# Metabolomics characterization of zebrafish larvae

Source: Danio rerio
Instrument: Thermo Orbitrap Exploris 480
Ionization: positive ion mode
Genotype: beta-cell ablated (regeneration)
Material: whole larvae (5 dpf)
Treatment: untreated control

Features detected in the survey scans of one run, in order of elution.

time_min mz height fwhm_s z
2.69 391.342 2.7e5 3 -
2.69 852.559 2.5e5 7 1
2.69 613.640 2.4e5 13 -
2.69 175.148 2.2e5 4 -
2.69 254.160 2.2e5 5 -
2.69 239.149 2.2e5 3 -
2.69 222.052 2.0e5 4 -
2.69 302.132 2.0e5 3 -
2.69 267.144 2.0e5 4 -
2.69 888.647 1.9e5 13 -
2.69 788.579 1.9e5 6 1
2.69 237.133 1.8e5 4 -
2.69 764.554 1.7e5 3 -
2.69 750.537 1.7e5 7 1
2.69 356.279 1.6e5 6 -
2.69 270.206 1.6e5 5 -
2.69 804.684 1.6e5 34 -
2.69 281.160 1.5e5 3 -
2.69 863.635 1.5e5 5 -
2.69 295.212 1.5e5 5 -
2.69 342.300 1.4e5 5 -
2.69 663.454 1.4e5 22 -
2.69 575.504 1.4e5 7 1
2.69 87.736 1.3e5 7 -
2.69 144.138 1.3e5 4 -
2.69 800.617 1.2e5 10 1
2.69 339.238 1.2e5 3 -
2.69 334.223 1.2e5 3 -
2.69 317.196 1.1e5 3 -
2.69 229.180 1.1e5 4 -
2.69 303.290 1.1e5 7 -
2.69 612.637 1.1e5 8 -
2.69 890.574 1.1e5 14 -
2.69 208.170 1.1e5 5 -
2.69 235.133 1.1e5 7 -
2.69 232.154 1.1e5 10 -
2.69 245.175 1.0e5 3 -
2.69 794.565 9.7e4 11 -
2.69 861.547 9.7e4 7 -
2.69 320.316 9.6e4 6 -
2.69 341.153 9.3e4 7 -
2.69 788.522 9.1e4 10 -
2.69 809.585 9.1e4 4 -
2.69 823.599 9.0e4 7 -
2.69 682.541 9.0e4 14 -
2.69 241.180 8.9e4 9 -
2.69 191.143 8.0e4 5 -
2.69 248.149 7.9e4 3 -
2.69 803.684 7.6e4 9 -
2.70 82.052 5.5e5 15 -
2.70 386.117 5.1e5 4 1
2.70 198.185 5.0e5 3 -
2.70 266.033 4.3e5 3 -
2.70 328.197 3.3e5 5 -
2.70 180.174 2.8e5 3 -
2.70 342.212 2.1e5 4 -
2.70 314.179 2.1e5 8 -
2.70 221.092 2.0e5 3 -
2.70 400.291 2.0e5 3 -
2.70 672.526 1.9e5 10 -
2.70 212.118 1.8e5 5 -
2.70 210.185 1.7e5 10 -
2.70 191.081 1.7e5 10 -
2.70 540.199 1.7e5 4 -
2.70 383.006 1.6e5 3 -
2.70 279.159 1.6e5 4 -
2.70 372.223 1.6e5 5 -
2.70 266.173 1.3e5 5 -
2.70 227.164 1.2e5 5 -
2.70 292.158 1.2e5 3 -
2.70 538.244 1.2e5 9 -
2.70 344.073 1.1e5 3 -
2.70 163.148 1.1e5 4 -
2.70 386.238 1.0e5 11 -
2.70 444.316 9.2e4 4 -
2.70 867.624 8.4e4 10 -
2.70 270.279 8.2e4 8 -
2.70 121.966 8.2e4 16 -
2.72 526.244 1.7e5 6 1
2.72 285.199 1.2e5 10 -
2.72 93.062 1.0e5 7 -
2.72 327.232 8.8e4 5 -
2.72 353.187 8.6e4 10 -
2.73 329.189 4.3e5 9 -
2.73 319.140 3.3e5 8 -
2.73 416.252 1.3e5 10 -
2.73 394.099 8.5e4 4 -
2.73 538.301 8.1e4 5 -
2.73 411.126 7.9e4 3 -
2.74 186.112 2.0e5 5 -
2.74 237.170 1.6e5 5 -
2.74 229.191 1.4e5 9 -
2.74 133.076 1.2e5 2 -
2.74 216.044 8.9e4 4 -
2.74 609.401 8.4e4 10 -
2.76 210.170 2.2e5 5 -
2.77 193.143 5.7e5 5 -
2.77 294.155 3.0e5 4 -
2.77 299.147 1.6e5 3 -
2.78 750.471 6.4e5 3 1
2.78 651.535 6.3e5 13 1
2.78 816.646 6.1e5 15 1
2.78 338.217 6.1e5 3 -
2.78 303.181 5.4e5 3 -
2.78 188.082 4.7e5 5 -
2.78 87.625 4.5e5 14 -
2.78 388.227 4.4e5 8 1
2.78 876.538 4.4e5 7 1
2.78 342.249 3.8e5 4 -
2.78 472.281 3.5e5 3 -
2.78 284.295 3.3e5 8 -
2.78 174.149 3.2e5 4 -
2.78 218.139 3.0e5 4 -
2.78 416.155 2.9e5 4 -
2.78 307.071 2.9e5 3 -
2.78 297.036 2.9e5 5 -
2.78 724.454 2.9e5 3 1
2.78 281.196 2.9e5 3 -
2.78 862.632 2.7e5 14 -
2.78 201.112 2.5e5 7 -
2.78 316.212 2.3e5 4 -
2.78 321.191 2.3e5 3 -
2.78 850.518 2.2e5 3 1
2.78 596.127 2.2e5 3 -
2.78 722.439 2.1e5 4 1
2.78 165.091 2.1e5 5 -
2.78 478.310 2.0e5 8 -
2.78 219.113 2.0e5 4 -
2.78 256.191 1.9e5 4 -
2.78 184.169 1.9e5 3 -
2.78 631.414 1.9e5 5 -
2.78 305.153 1.8e5 3 -
2.78 697.455 1.7e5 4 2
2.78 382.244 1.7e5 3 -
2.78 87.736 1.7e5 9 -
2.78 653.427 1.7e5 5 2
2.78 796.513 1.6e5 4 1
2.78 503.207 1.6e5 8 -
2.78 268.175 1.6e5 6 -
2.78 405.357 1.6e5 7 -
2.78 492.326 1.5e5 3 -
2.78 532.312 1.5e5 3 -
2.78 325.222 1.5e5 4 -
2.78 716.553 1.5e5 10 -
2.78 281.086 1.4e5 3 -
2.78 149.023 1.4e5 3 -
2.78 260.149 1.4e5 5 -
2.78 792.578 1.4e5 18 1
2.78 578.523 1.3e5 6 -
2.78 298.222 1.3e5 5 -
2.78 618.458 1.3e5 14 -
2.78 313.086 1.3e5 3 -
2.78 448.244 1.2e5 5 -
2.78 179.143 1.1e5 5 -
2.78 330.192 1.1e5 7 -
2.78 290.142 1.0e5 4 -
2.78 606.319 9.8e4 3 -
2.78 247.094 9.5e4 12 -
2.78 508.367 9.4e4 3 -
2.78 864.644 9.3e4 17 -
2.78 280.049 9.0e4 3 -
2.78 247.210 8.4e4 4 -
2.78 364.143 8.2e4 5 -
2.78 260.222 7.7e4 4 -
2.79 146.980 6.7e5 18 -
2.79 302.171 4.8e5 5 -
2.79 159.113 4.6e5 4 -
2.79 556.255 2.5e5 4 -
2.79 348.126 2.0e5 3 -
2.79 675.441 1.9e5 4 2
2.79 552.294 1.7e5 5 -
2.79 176.070 1.1e5 5 -
2.79 190.090 9.3e4 7 -
2.79 735.661 8.3e4 9 -
2.80 223.054 6.2e5 3 -
2.80 366.202 3.4e5 4 -
2.80 285.221 3.0e5 3 -
2.80 565.139 2.3e5 3 -
2.80 376.259 2.2e5 5 -
2.80 247.111 1.9e5 3 -
2.80 820.476 1.4e5 3 -
2.80 741.481 1.4e5 3 2
2.80 245.059 1.3e5 3 -
2.80 366.137 9.7e4 3 -
2.80 235.913 8.5e4 11 -
2.80 576.338 8.3e4 3 -
2.81 536.253 5.3e5 4 1
2.81 422.384 4.6e5 10 -
2.81 296.170 4.6e5 4 -
2.81 108.056 3.9e5 6 -
2.81 309.052 3.7e5 5 -
2.81 222.070 3.2e5 5 -
2.81 225.112 1.8e5 5 -
2.81 428.312 1.5e5 4 -
2.81 719.467 1.5e5 5 -
2.81 386.275 1.4e5 7 -
2.81 363.220 1.4e5 3 -
2.81 430.301 1.3e5 3 -
2.81 208.133 1.2e5 5 -
2.81 612.410 1.1e5 6 -
2.81 340.197 1.0e5 3 -
2.81 610.396 9.4e4 3 -
2.81 374.211 8.3e4 3 -
2.82 245.138 5.4e5 4 -
2.82 380.182 5.3e5 3 -
2.82 257.092 5.0e5 4 1
2.82 298.186 3.5e5 6 -
2.82 547.194 3.0e5 4 -
2.82 315.173 2.6e5 5 1
2.82 280.176 2.3e5 5 -
2.82 263.149 2.2e5 3 -
2.82 752.486 2.2e5 5 -
2.82 801.684 2.1e5 5 1
2.82 205.159 2.1e5 4 -
2.82 254.160 2.0e5 5 -
2.82 239.103 2.0e5 6 -
2.82 288.219 1.7e5 4 -
2.82 204.123 1.7e5 4 -
2.82 316.112 1.6e5 5 -
2.82 272.259 1.5e5 3 -
2.82 620.364 1.4e5 3 -
2.82 780.481 1.3e5 3 -
2.82 324.202 1.2e5 3 -
2.82 842.720 1.2e5 3 -
2.82 674.439 1.2e5 4 -
2.82 756.481 1.1e5 4 -
2.82 187.096 1.1e5 3 -
2.82 841.716 1.1e5 4 -
2.82 356.132 1.1e5 3 -
2.82 447.183 1.0e5 3 -
2.82 814.524 1.0e5 4 -
2.82 398.275 9.6e4 3 -
2.82 785.507 8.7e4 4 -
2.84 198.149 6.7e5 4 -
2.84 216.159 6.4e5 4 -
2.84 314.132 6.3e5 4 -
2.84 299.103 6.0e5 4 -
2.84 286.102 3.4e5 6 -
2.84 298.101 2.9e5 5 -
2.84 316.129 2.4e5 3 -
2.84 333.173 2.0e5 6 -
2.84 268.089 1.8e5 4 -
2.84 172.097 1.5e5 3 -
2.84 716.450 1.4e5 3 -
2.84 226.165 1.3e5 3 -
2.84 476.149 1.2e5 5 -
2.84 313.075 1.1e5 9 -
2.84 510.436 1.1e5 6 -
2.84 71.031 1.1e5 3 -
2.84 148.039 9.8e4 8 -
2.84 459.146 9.7e4 3 -
2.84 233.915 7.8e4 13 -
2.85 270.191 5.9e5 4 -
2.85 580.147 3.2e5 3 -
2.85 200.164 3.1e5 5 -
2.85 324.138 2.6e5 3 -
2.85 759.637 2.5e5 3 -
2.85 731.607 1.8e5 3 -
2.85 702.471 9.0e4 3 -
2.86 650.439 8.0e5 5 1
2.86 627.535 7.4e5 19 -
2.86 596.335 6.4e5 3 1
2.86 378.358 5.1e5 16 1
2.86 522.237 4.8e5 4 -
2.86 361.331 4.4e5 16 -
2.86 379.300 4.1e5 3 -
2.86 253.165 3.1e5 4 -
2.86 314.218 2.8e5 4 -
2.86 358.140 2.6e5 4 -
2.86 313.148 2.3e5 5 -
2.86 209.138 2.2e5 5 -
2.86 361.106 2.1e5 3 -
2.86 636.423 2.1e5 4 -
2.86 258.170 1.8e5 3 -
2.86 358.111 1.7e5 3 -
2.86 548.160 1.7e5 3 -
2.86 432.250 1.6e5 3 -
2.86 358.244 1.4e5 3 -
2.86 423.388 1.3e5 8 -
2.87 434.174 6.4e5 3 -
2.87 474.357 5.7e5 3 -
2.87 377.157 5.4e5 3 -
2.87 556.302 4.9e5 4 1
2.87 887.564 4.1e5 19 -
2.87 160.133 4.0e5 3 -
2.87 489.369 3.1e5 3 -
2.87 533.325 3.0e5 4 -
2.87 483.379 2.9e5 3 -
2.87 524.335 2.4e5 3 -
2.87 606.376 2.3e5 4 -
2.87 315.135 2.3e5 5 -
2.87 267.180 2.3e5 3 -
2.87 397.311 2.2e5 5 -
2.87 466.410 2.1e5 9 -
2.87 594.377 1.9e5 3 -
2.87 548.306 1.8e5 3 -
2.87 340.233 1.7e5 3 -
2.87 413.269 1.6e5 3 -
2.87 177.048 1.6e5 3 -
2.87 376.223 1.5e5 5 -
2.87 297.081 1.5e5 9 -
2.87 504.282 1.4e5 3 -
2.87 591.353 1.4e5 5 -
2.87 622.407 1.4e5 6 -
2.87 676.453 1.4e5 10 -
2.87 328.233 1.3e5 4 -
2.87 676.418 1.1e5 3 -
2.87 402.269 9.7e4 6 -
2.87 812.541 9.4e4 31 -
2.87 648.423 8.7e4 4 -
2.88 377.059 7.8e5 4 -
2.88 399.328 5.5e5 3 -
2.88 372.311 5.1e5 3 -
2.88 580.361 4.9e5 3 1
2.88 184.073 4.6e5 4 -
2.88 214.180 4.4e5 3 -
2.88 308.070 4.3e5 3 -
2.88 370.295 4.2e5 3 -
2.88 278.088 4.0e5 3 -
2.88 413.337 3.9e5 4 -
2.88 256.090 3.6e5 5 -
2.88 356.280 3.4e5 4 -
2.88 226.180 3.4e5 3 -
2.88 808.512 3.4e5 3 -
2.88 556.339 3.3e5 3 1
2.88 448.343 3.3e5 3 -
2.88 335.189 3.2e5 3 -
2.88 457.364 3.1e5 4 -
2.88 112.051 2.8e5 4 -
2.88 528.273 2.8e5 3 -
2.88 778.568 2.7e5 9 -
2.88 636.359 2.6e5 3 -
2.88 480.278 2.5e5 4 -
2.88 179.078 2.5e5 4 -
2.88 437.338 2.4e5 3 -
2.88 680.386 2.4e5 3 -
2.88 422.327 2.2e5 4 -
2.88 866.621 2.2e5 3 -
2.88 666.434 2.1e5 5 -
2.88 312.202 1.9e5 3 -
2.88 706.509 1.8e5 4 -
2.88 664.460 1.7e5 3 -
2.88 720.525 1.7e5 9 -
2.88 450.033 1.6e5 3 -
2.88 420.311 1.6e5 3 -
2.88 481.364 1.6e5 3 -
2.88 371.327 1.6e5 3 -
2.88 368.280 1.6e5 3 -
2.88 243.059 1.5e5 5 -
2.88 310.131 1.4e5 11 -
2.88 479.346 1.4e5 11 -
2.88 414.322 1.4e5 3 -
2.88 480.345 1.4e5 3 -
2.88 100.076 1.4e5 5 -
2.88 176.074 1.4e5 3 -
2.88 412.342 1.3e5 3 -
2.88 690.515 1.3e5 11 -
2.88 548.334 1.2e5 3 -
2.88 186.112 1.1e5 7 -
2.88 430.264 1.1e5 5 -
2.88 789.552 1.1e5 21 -
2.88 248.095 1.0e5 11 -
2.88 573.303 1.0e5 3 -
2.88 304.158 9.0e4 7 -
2.89 619.288 8.0e5 4 1
2.89 570.284 7.7e5 5 1
2.89 433.306 6.5e5 4 1
2.89 343.296 5.7e5 4 -
2.89 482.324 5.7e5 4 1
2.89 461.113 4.5e5 4 -
2.89 358.295 4.5e5 4 -
2.89 636.315 3.8e5 4 1
2.89 508.340 3.6e5 3 -
2.89 385.274 3.5e5 3 -
2.89 546.355 3.4e5 3 -
2.89 489.096 3.3e5 4 -
2.89 445.106 2.9e5 5 -
2.89 621.303 2.9e5 3 -
2.89 392.280 2.6e5 3 -
2.89 492.308 2.5e5 3 -
2.89 584.335 2.5e5 3 -
2.89 603.293 2.5e5 3 -
2.89 361.275 2.3e5 3 -
2.89 454.293 2.2e5 3 -
2.89 142.087 2.1e5 3 -
2.89 314.181 2.0e5 6 -
2.89 417.278 1.9e5 4 -
2.89 636.387 1.9e5 3 -
2.89 366.264 1.8e5 3 -
2.89 462.321 1.8e5 3 -
2.89 232.191 1.8e5 4 -
2.89 601.334 1.6e5 4 -
2.89 387.322 1.6e5 3 -
2.89 627.293 1.6e5 3 -
2.89 510.356 1.6e5 4 -
2.89 477.248 1.4e5 3 -
2.89 645.303 1.4e5 3 -
2.89 230.140 1.4e5 7 -
2.89 438.298 1.4e5 3 -
2.89 240.232 1.2e5 3 -
